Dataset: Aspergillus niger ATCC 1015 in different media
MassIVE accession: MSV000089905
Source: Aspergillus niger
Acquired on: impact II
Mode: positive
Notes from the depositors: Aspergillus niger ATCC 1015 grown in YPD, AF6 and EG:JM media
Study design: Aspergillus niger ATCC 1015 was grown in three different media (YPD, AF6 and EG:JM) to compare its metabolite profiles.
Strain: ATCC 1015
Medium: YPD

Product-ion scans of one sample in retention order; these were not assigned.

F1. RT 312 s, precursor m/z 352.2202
115.0319	21
139.1160	25
175.1172	100
176.1218	21
179.1120	92
180.0962	84
181.1272	40
197.1231	27
207.1083	35
210.0716	32
212.0864	29
225.1183	21
227.1342	26
278.1829	38
288.2048	18
296.1933	22
324.1889	41
334.2093	61

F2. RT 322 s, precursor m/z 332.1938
120.0386	21
132.0742	61
148.0333	60
168.0602	21
169.0637	12
211.1179	44
239.1131	100
240.1166	18
244.0922	67
247.0807	12
251.0772	23
259.1066	15
265.0930	51
267.1099	22
268.1117	12
274.1287	13
293.0890	30
316.1408	33

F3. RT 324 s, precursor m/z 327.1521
125.0406	6
126.0481	3
140.0641	42
141.0676	4
150.0487	5
152.0643	4
166.0436	4
168.0596	100
169.0629	11
170.0751	10
178.0446	3
194.1120	6
196.0550	5
225.1548	4
253.1497	4
265.0926	5
281.1456	7
327.1526	5

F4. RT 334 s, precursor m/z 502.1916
214.0560	6
227.1697	1
232.0660	1
241.0674	2
242.0517	17
243.0544	2
244.0923	2
259.0794	6
260.0628	4
309.1317	10
310.1334	2
327.1418	100
328.1448	20
329.1487	3
337.1273	1
355.1371	1

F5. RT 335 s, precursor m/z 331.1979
120.0745	4
132.0742	5
146.0898	3
170.0752	12
186.1064	6
188.1374	70
189.1413	10
194.1115	3
219.0870	3
234.1437	100
235.1470	16
237.0975	2
247.0818	3
251.0774	8
265.0932	15
266.0950	3
283.1020	3
293.0877	10

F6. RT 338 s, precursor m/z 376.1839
141.0956	14
155.0544	13
169.0910	20
183.0494	21
211.0447	31
211.1022	25
220.0575	14
248.0534	69
249.0602	39
265.0565	100
266.0622	26
276.0493	46
277.0551	18
279.0724	11
281.0876	13
293.0517	55
294.0572	14
295.0664	13

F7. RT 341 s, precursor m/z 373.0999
155.0541	11
183.0493	27
194.1122	9
211.0452	30
220.0585	11
221.0650	10
248.0532	78
249.0603	38
250.1393	17
265.0565	100
266.0616	25
276.0488	59
277.0559	21
279.0717	12
281.0876	14
293.0519	64
294.0570	18
295.0672	11

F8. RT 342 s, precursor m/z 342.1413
156.0748	5
168.0752	5
195.0497	9
209.0658	5
221.0669	5
222.0733	6
235.0817	9
237.0978	10
239.0767	4
247.0822	7
251.0772	30
265.0933	100
266.0964	15
283.1039	18
293.0885	68
294.0917	12
309.0836	9
311.0991	12

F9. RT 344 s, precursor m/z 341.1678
140.0638	17
154.0800	19
164.0643	20
166.0440	12
166.0803	27
182.0753	100
183.0780	10
184.0706	9
195.0498	10
235.0817	9
237.0972	9
251.0768	23
265.0931	87
266.0964	16
283.1036	13
293.0883	64
294.0917	13
311.0992	12

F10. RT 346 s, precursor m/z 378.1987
146.0892	32
171.0752	95
192.0958	46
198.0853	37
214.0815	33
219.0863	37
219.1073	58
220.0933	41
221.0862	35
232.0927	100
236.1234	32
242.1490	70
247.0824	56
248.0876	43
250.1399	64
293.1454	33
330.1656	45
357.1207	36

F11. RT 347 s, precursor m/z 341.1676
126.0481	5
138.0490	4
140.0641	15
154.0800	23
164.0643	15
164.1011	15
166.0438	11
166.0802	27
182.0753	100
183.0805	9
184.0905	6
188.0651	5
194.1124	5
234.1193	10
251.1348	8
265.0929	14
293.0884	5
297.1403	6

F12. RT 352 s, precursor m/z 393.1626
120.0749	100
149.0177	19
154.0796	48
166.0801	71
182.0753	78
186.0854	26
196.0928	27
200.0863	41
204.0962	25
214.1020	20
219.1087	21
232.0922	23
233.1230	48
240.1334	57
244.0904	21
246.1074	35
318.0917	22
328.1480	25
